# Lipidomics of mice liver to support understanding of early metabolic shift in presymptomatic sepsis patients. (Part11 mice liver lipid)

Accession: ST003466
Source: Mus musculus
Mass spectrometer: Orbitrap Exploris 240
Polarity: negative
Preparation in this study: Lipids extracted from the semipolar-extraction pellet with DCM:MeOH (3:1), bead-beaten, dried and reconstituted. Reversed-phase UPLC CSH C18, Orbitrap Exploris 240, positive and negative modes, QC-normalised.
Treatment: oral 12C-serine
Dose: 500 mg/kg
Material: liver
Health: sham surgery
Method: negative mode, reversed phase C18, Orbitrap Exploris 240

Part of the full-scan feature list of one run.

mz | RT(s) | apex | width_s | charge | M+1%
304.914 | 428 | 7.1e5 | 21 | - | -
939.174 | 428 | 3.4e5 | 7 | 1 | 50
766.515 | 428 | 3.0e5 | 7 | 1 | 58
440.889 | 428 | 2.1e5 | 13 | - | -
372.901 | 428 | 1.9e5 | 16 | - | -
948.072 | 428 | 1.5e5 | 7 | 1 | 54
817.230 | 428 | 1.3e5 | 8 | - | -
844.531 | 429 | 9.7e5 | 7 | 1 | 46
859.198 | 429 | 9.1e5 | 7 | 1 | 66
901.246 | 429 | 3.4e5 | 7 | 1 | 70
974.489 | 429 | 3.3e5 | 7 | 1 | 49
828.507 | 429 | 1.9e5 | 7 | 1 | 57
853.134 | 429 | 1.5e5 | 8 | - | -
1042.477 | 429 | 1.5e5 | 7 | 1 | 61
508.876 | 429 | 1.3e5 | 10 | - | -
1036.460 | 429 | 1.2e5 | 7 | 1 | 56
888.062 | 429 | 6.0e5 | 4 | 1 | 62
249.978 | 429 | 5.5e5 | 3 | - | -
886.060 | 429 | 4.7e5 | 4 | 1 | 54
933.128 | 429 | 3.9e5 | 6 | 1 | 61
930.200 | 429 | 3.9e5 | 3 | 1 | 92
920.166 | 429 | 3.5e5 | 4 | 1 | 74
790.539 | 429 | 3.1e5 | 6 | 1 | 51
235.926 | 429 | 2.9e5 | 3 | - | -
239.949 | 429 | 2.0e5 | 3 | - | -
905.127 | 429 | 2.0e5 | 4 | - | -
962.080 | 429 | 1.9e5 | 3 | - | -
904.126 | 429 | 1.9e5 | 4 | - | -
854.140 | 429 | 1.9e5 | 7 | - | -
952.052 | 429 | 1.7e5 | 4 | 1 | 56
894.092 | 429 | 1.6e5 | 5 | 1 | 68
225.897 | 429 | 1.5e5 | 3 | - | -
906.502 | 430 | 5.6e5 | 7 | 1 | 45
937.176 | 430 | 5.5e5 | 7 | 1 | 78
912.518 | 430 | 3.1e5 | 7 | 1 | 49
815.232 | 430 | 2.7e5 | 8 | 1 | 65
793.534 | 430 | 1.4e5 | 7 | 1 | 48
931.148 | 431 | 2.4e5 | 6 | 1 | 80
855.135 | 431 | 2.2e5 | 7 | 1 | 61
956.102 | 431 | 1.8e5 | 7 | 1 | 96
1083.495 | 432 | 2.2e5 | 5 | 1 | 53
863.161 | 433 | 6.9e5 | 6 | 1 | 76
1015.507 | 433 | 4.3e5 | 7 | 1 | 56
1021.523 | 433 | 2.2e5 | 5 | 1 | 52
1001.518 | 433 | 1.8e5 | 5 | 1 | 56
1092.493 | 433 | 1.6e5 | 5 | 1 | 57
1086.474 | 433 | 1.5e5 | 7 | 1 | 65
983.518 | 433 | 1.5e5 | 7 | 1 | 59
953.536 | 433 | 8.6e5 | 6 | 1 | 44
727.108 | 433 | 6.7e5 | 7 | 1 | 65
893.155 | 433 | 6.6e5 | 12 | 1 | 74
1024.504 | 433 | 4.6e5 | 5 | 1 | 48
801.126 | 433 | 3.1e5 | 7 | - | -
884.518 | 433 | 2.5e5 | 4 | - | -
963.538 | 433 | 2.3e5 | 15 | 1 | 36
911.526 | 433 | 2.0e5 | 7 | - | -
946.495 | 433 | 1.9e5 | 4 | 1 | 42
805.105 | 433 | 1.7e5 | 8 | - | -
372.066 | 433 | 1.4e5 | 8 | - | -
585.328 | 433 | 1.4e5 | 8 | - | -
816.531 | 434 | 7.3e5 | 14 | 1 | 61
802.127 | 434 | 2.7e5 | 7 | - | -
941.543 | 434 | 1.7e5 | 14 | 1 | 53
1031.537 | 434 | 1.4e5 | 9 | - | -
879.526 | 435 | 2.0e5 | 14 | - | -
804.116 | 435 | 1.6e5 | 3 | - | -
960.537 | 435 | 1.3e5 | 14 | 1 | 64
314.079 | 435 | 1.3e5 | 8 | - | -
223.028 | 435 | 9.4e5 | 11 | - | -
239.060 | 435 | 8.0e5 | 14 | - | -
877.214 | 435 | 5.6e5 | 14 | 1 | 70
371.066 | 435 | 4.8e5 | 8 | - | -
299.026 | 435 | 1.7e5 | 8 | - | -
1027.230 | 436 | 3.5e5 | 6 | 1 | 88
343.994 | 436 | 1.6e5 | 10 | - | -
445.084 | 436 | 1.5e5 | 8 | - | -
767.541 | 436 | 1.4e5 | 10 | - | -
206.643 | 436 | 1.3e5 | 10 | - | -
297.047 | 437 | 6.4e5 | 8 | 1 | 23
880.213 | 437 | 2.4e5 | 12 | - | -
902.592 | 437 | 1.7e5 | 10 | - | -
224.028 | 437 | 1.4e5 | 14 | - | -
806.196 | 437 | 3.3e5 | 11 | - | -
762.579 | 437 | 3.0e5 | 7 | - | -
763.602 | 437 | 2.0e5 | 8 | - | -
830.569 | 439 | 3.9e5 | 9 | 1 | 22
879.214 | 439 | 3.7e5 | 14 | - | -
951.144 | 439 | 1.3e5 | 10 | 1 | 89
807.194 | 439 | 1.9e5 | 8 | - | -
819.534 | 439 | 1.5e5 | 15 | - | -
861.477 | 439 | 1.3e5 | 11 | - | -
803.196 | 440 | 1.1e6 | 11 | 1 | 68
892.465 | 440 | 1.0e6 | 14 | 1 | 51
896.554 | 440 | 3.9e5 | 14 | 1 | 23
889.251 | 440 | 3.8e5 | 7 | 1 | 67
492.362 | 440 | 1.4e5 | 14 | - | -
726.508 | 440 | 1.4e5 | 9 | - | -
685.481 | 441 | 5.5e5 | 20 | 1 | 44
878.523 | 441 | 4.0e5 | 14 | - | -
896.487 | 441 | 2.4e5 | 7 | - | -
